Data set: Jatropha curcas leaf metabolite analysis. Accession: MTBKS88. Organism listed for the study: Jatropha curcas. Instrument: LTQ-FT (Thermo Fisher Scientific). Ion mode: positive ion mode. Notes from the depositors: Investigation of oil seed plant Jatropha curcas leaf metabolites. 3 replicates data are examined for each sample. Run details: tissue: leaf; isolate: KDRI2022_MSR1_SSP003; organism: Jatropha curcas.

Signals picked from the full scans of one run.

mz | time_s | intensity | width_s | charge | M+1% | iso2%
313.992 | 1830 | 3.1e3 | 14 | - | - | -
541.282 | 1832 | 7.0e3 | 23 | - | - | -
552.215 | 1832 | 7.0e3 | 12 | - | - | -
539.541 | 1832 | 3.2e3 | 9 | - | - | -
609.236 | 1832 | 3.0e3 | 28 | - | - | -
626.281 | 1832 | 2.9e3 | 18 | - | - | -
216.550 | 1832 | 2.8e3 | 7 | - | - | -
580.074 | 1833 | 4.1e3 | 17 | - | - | -
558.092 | 1835 | 1.6e4 | 13 | 1 | 51 | -
523.083 | 1835 | 1.0e4 | 9 | - | - | -
517.076 | 1835 | 5.0e3 | 11 | - | - | -
271.190 | 1835 | 2.8e3 | 12 | - | - | -
217.054 | 1836 | 1.1e4 | 4 | - | - | -
359.745 | 1836 | 8.2e3 | 17 | - | - | -
216.551 | 1838 | 2.0e4 | 7 | - | - | -
884.194 | 1838 | 1.9e4 | 7 | 2 | 77 | -
311.995 | 1838 | 1.5e4 | 7 | - | - | -
569.086 | 1838 | 1.5e4 | 14 | - | - | -
1026.469 | 1838 | 1.5e4 | 14 | 2 | 108 | -
1335.274 | 1838 | 1.4e4 | 8 | - | - | -
865.170 | 1838 | 1.4e4 | 8 | - | - | -
397.092 | 1838 | 1.3e4 | 11 | - | - | -
563.071 | 1838 | 1.2e4 | 11 | - | - | -
865.202 | 1838 | 1.2e4 | 8 | 1 | 62 | -
518.104 | 1838 | 1.1e4 | 13 | - | - | -
542.115 | 1838 | 9.6e3 | 13 | - | - | -
415.102 | 1838 | 9.4e3 | 7 | - | - | -
297.574 | 1838 | 9.0e3 | 10 | - | - | -
452.588 | 1838 | 7.8e3 | 10 | - | - | -
455.095 | 1838 | 7.5e3 | 11 | - | - | -
909.185 | 1838 | 6.0e3 | 13 | - | - | -
1041.358 | 1838 | 4.6e3 | 10 | - | - | -
903.147 | 1838 | 4.4e3 | 11 | - | - | -
313.064 | 1838 | 4.2e3 | 11 | - | - | -
311.001 | 1838 | 4.0e3 | 10 | - | - | -
1041.315 | 1838 | 3.2e3 | 11 | - | - | -
313.071 | 1839 | 2.0e4 | 10 | - | - | -
517.048 | 1839 | 1.4e4 | 13 | 1 | 25 | -
217.058 | 1839 | 9.2e3 | 11 | - | - | -
949.113 | 1839 | 8.3e3 | 8 | - | - | -
359.752 | 1839 | 8.1e3 | 16 | - | - | -
539.621 | 1839 | 7.2e3 | 11 | - | - | -
903.112 | 1839 | 5.1e3 | 7 | - | - | -
271.186 | 1839 | 4.6e3 | 17 | - | - | -
949.151 | 1840 | 9.4e3 | 10 | 1 | 49 | -
539.581 | 1840 | 8.9e3 | 10 | - | - | -
668.128 | 1840 | 6.2e3 | 8 | - | - | -
208.039 | 1842 | 1.0e4 | 7 | - | - | -
811.909 | 1842 | 8.0e3 | 7 | - | - | -
359.725 | 1842 | 5.8e3 | 13 | - | - | -
539.641 | 1842 | 5.7e3 | 11 | - | - | -
297.567 | 1842 | 3.8e3 | 10 | - | - | -
558.071 | 1842 | 2.9e3 | 13 | - | - | -
235.183 | 1843 | 1.3e4 | 9 | - | - | -
465.232 | 1843 | 1.0e4 | 7 | - | - | -
304.640 | 1843 | 8.1e3 | 9 | - | - | -
1027.971 | 1843 | 4.6e3 | 11 | - | - | -
415.103 | 1843 | 4.3e3 | 9 | - | - | -
298.189 | 1843 | 3.1e3 | 20 | - | - | -
447.223 | 1845 | 1.9e4 | 9 | 1 | 22 | -
468.147 | 1845 | 8.1e3 | 6 | - | - | -
935.287 | 1845 | 7.3e3 | 6 | - | - | -
487.199 | 1846 | 2.1e4 | 11 | 1 | 23 | -
429.212 | 1846 | 1.5e4 | 9 | - | - | -
549.186 | 1846 | 1.4e4 | 9 | - | - | -
482.254 | 1846 | 1.1e4 | 11 | - | - | -
285.170 | 1846 | 8.8e3 | 8 | - | - | -
1073.506 | 1846 | 6.2e3 | 5 | - | - | -
243.603 | 1846 | 5.8e3 | 8 | - | - | -
241.130 | 1846 | 4.9e3 | 6 | - | - | -
487.210 | 1848 | 1.7e4 | 15 | - | - | -
482.244 | 1848 | 1.5e4 | 11 | - | - | -
555.203 | 1848 | 6.7e3 | 9 | - | - | -
487.224 | 1848 | 5.6e3 | 9 | - | - | -
298.188 | 1848 | 3.1e3 | 11 | - | - | -
241.126 | 1848 | 3.0e3 | 8 | - | - | -
243.608 | 1849 | 6.6e3 | 11 | - | - | -
305.135 | 1849 | 5.4e3 | 8 | - | - | -
266.233 | 1849 | 4.7e3 | 10 | - | - | -
816.941 | 1849 | 3.1e3 | 16 | - | - | -
553.254 | 1849 | 2.9e3 | 9 | 3 | 100 | -
252.089 | 1849 | 2.8e3 | 6 | - | - | -
814.989 | 1852 | 1.5e4 | 16 | - | - | -
816.986 | 1852 | 1.4e4 | 16 | 1 | 19 | 52
552.223 | 1852 | 7.7e3 | 15 | - | - | -
812.993 | 1852 | 5.6e3 | 12 | - | - | -
271.189 | 1854 | 1.6e4 | 10 | 1 | 32 | -
311.995 | 1854 | 1.5e4 | 13 | - | - | -
469.356 | 1854 | 1.0e4 | 5 | - | - | -
816.969 | 1854 | 4.0e3 | 11 | - | - | -
405.200 | 1854 | 3.5e3 | 15 | - | - | -
1125.652 | 1854 | 2.9e3 | 21 | - | - | -
305.135 | 1856 | 6.2e3 | 7 | - | - | -
522.197 | 1856 | 5.1e3 | 10 | - | - | -
304.634 | 1857 | 7.6e3 | 19 | - | - | -
249.206 | 1857 | 7.5e3 | 22 | - | - | -
405.208 | 1857 | 6.6e3 | 25 | - | - | -
815.993 | 1857 | 5.4e3 | 13 | - | - | -
570.325 | 1857 | 4.9e3 | 21 | - | - | -
405.459 | 1857 | 4.7e3 | 27 | - | - | -
415.449 | 1857 | 4.1e3 | 9 | - | - | -
1103.704 | 1857 | 3.4e3 | 16 | - | - | -
608.275 | 1857 | 3.4e3 | 12 | - | - | -
631.263 | 1857 | 3.3e3 | 7 | - | - | -
405.214 | 1857 | 3.2e3 | 28 | - | - | -
561.818 | 1857 | 3.1e3 | 18 | 2 | 69 | -
391.285 | 1857 | 3.0e3 | 10 | - | - | -
304.641 | 1859 | 1.0e4 | 45 | - | - | -
617.137 | 1859 | 4.1e3 | 12 | - | - | -
617.123 | 1859 | 3.9e3 | 7 | - | - | -
595.142 | 1861 | 1.7e4 | 10 | 1 | 44 | -
381.036 | 1862 | 1.2e4 | 36 | - | - | -
492.339 | 1862 | 3.9e3 | 12 | - | - | -
313.070 | 1864 | 1.6e4 | 6 | - | - | -
1049.254 | 1864 | 1.5e4 | 8 | 1 | 47 | -
415.101 | 1864 | 1.2e4 | 4 | - | - | -
397.091 | 1864 | 1.2e4 | 7 | - | - | -
1027.272 | 1864 | 1.2e4 | 7 | - | - | -
818.414 | 1864 | 3.6e3 | 15 | - | - | -
626.279 | 1864 | 3.0e3 | 25 | - | - | -
227.544 | 1865 | 1.0e4 | 16 | - | - | -
359.746 | 1865 | 9.8e3 | 13 | - | - | -
687.114 | 1865 | 8.8e3 | 11 | - | - | -
563.071 | 1865 | 6.6e3 | 16 | - | - | -
269.793 | 1865 | 6.3e3 | 17 | - | - | -
311.001 | 1865 | 6.0e3 | 33 | - | - | -
305.136 | 1865 | 5.7e3 | 24 | - | - | -
812.420 | 1865 | 4.7e3 | 20 | - | - | -
380.041 | 1865 | 3.9e3 | 12 | - | - | -
608.774 | 1865 | 3.2e3 | 11 | - | - | -
1026.469 | 1867 | 1.2e4 | 14 | 2 | 102 | -
277.058 | 1867 | 7.0e3 | 16 | - | - | -
227.547 | 1867 | 6.7e3 | 13 | - | - | -
810.941 | 1867 | 5.9e3 | 51 | - | - | -
266.233 | 1867 | 5.5e3 | 19 | - | - | -
311.988 | 1867 | 5.4e3 | 25 | - | - | -
271.186 | 1867 | 4.4e3 | 58 | - | - | -
625.249 | 1867 | 3.8e3 | 17 | - | - | -
1100.721 | 1867 | 3.6e3 | 8 | - | - | -
298.189 | 1867 | 3.5e3 | 14 | - | - | -
405.698 | 1867 | 3.3e3 | 16 | - | - | -
217.059 | 1868 | 1.5e4 | 8 | - | - | -
919.140 | 1868 | 1.4e4 | 10 | - | - | -
668.109 | 1868 | 1.4e4 | 10 | 2 | 69 | -
903.113 | 1868 | 1.4e4 | 11 | 1 | 51 | -
903.148 | 1868 | 1.2e4 | 13 | 1 | 61 | -
884.142 | 1868 | 1.2e4 | 10 | 2 | 78 | -
337.071 | 1868 | 1.1e4 | 11 | - | - | -
443.595 | 1868 | 1.1e4 | 10 | - | - | -
217.057 | 1868 | 1.0e4 | 10 | - | - | -
271.183 | 1868 | 7.8e3 | 25 | - | - | -
909.185 | 1868 | 3.7e3 | 13 | - | - | -
888.116 | 1868 | 3.6e3 | 7 | - | - | -
1316.299 | 1869 | 1.5e4 | 6 | 2 | 104 | -
443.587 | 1869 | 1.5e4 | 11 | 2 | 62 | -
884.176 | 1869 | 1.4e4 | 11 | - | - | -
379.081 | 1869 | 1.1e4 | 10 | - | - | -
443.600 | 1869 | 9.7e3 | 10 | 2 | 79 | -
518.069 | 1869 | 7.6e3 | 20 | - | - | -
249.206 | 1869 | 7.5e3 | 7 | - | - | -
415.091 | 1869 | 6.0e3 | 13 | - | - | -
668.630 | 1869 | 5.6e3 | 11 | - | - | -
229.141 | 1869 | 5.6e3 | 10 | - | - | -
334.070 | 1869 | 5.6e3 | 8 | - | - | -
334.062 | 1869 | 3.4e3 | 8 | - | - | -
611.279 | 1869 | 2.8e3 | 11 | - | - | -
668.129 | 1871 | 2.0e4 | 13 | - | - | -
313.064 | 1871 | 8.9e3 | 11 | - | - | -
283.060 | 1871 | 6.6e3 | 13 | - | - | -
443.608 | 1871 | 5.1e3 | 8 | - | - | -
1042.363 | 1871 | 3.3e3 | 8 | - | - | -
919.083 | 1871 | 2.6e3 | 14 | - | - | -
277.055 | 1872 | 1.2e4 | 16 | 2 | 41 | -
456.094 | 1872 | 1.1e4 | 20 | - | - | -
905.174 | 1872 | 1.1e4 | 13 | - | - | -
227.548 | 1872 | 9.7e3 | 13 | - | - | -
539.539 | 1872 | 8.8e3 | 19 | - | - | -
539.575 | 1872 | 8.6e3 | 11 | - | - | -
533.038 | 1872 | 8.1e3 | 16 | - | - | -
208.039 | 1872 | 6.8e3 | 6 | - | - | -
367.081 | 1872 | 6.6e3 | 7 | - | - | -
687.616 | 1872 | 6.6e3 | 10 | - | - | -
517.048 | 1872 | 5.0e3 | 19 | - | - | -
433.135 | 1872 | 4.7e3 | 8 | - | - | -
1124.732 | 1872 | 4.7e3 | 11 | - | - | -
376.021 | 1872 | 3.1e3 | 8 | - | - | -
304.634 | 1874 | 7.5e3 | 8 | - | - | -
501.088 | 1874 | 5.8e3 | 9 | - | - | -
1041.315 | 1874 | 4.9e3 | 20 | - | - | -
217.061 | 1874 | 3.7e3 | 8 | - | - | -
519.242 | 1875 | 1.3e4 | 24 | - | - | -
541.282 | 1875 | 5.0e3 | 35 | - | - | -
444.096 | 1875 | 3.3e3 | 8 | - | - | -
523.083 | 1877 | 1.2e4 | 20 | - | - | -
298.189 | 1877 | 4.0e3 | 26 | - | - | -
484.231 | 1878 | 6.4e3 | 9 | - | - | -
1101.615 | 1878 | 3.1e3 | 32 | - | - | -
304.634 | 1880 | 6.1e3 | 6 | - | - | -
570.325 | 1880 | 5.3e3 | 11 | - | - | -
405.458 | 1881 | 5.2e3 | 8 | - | - | -
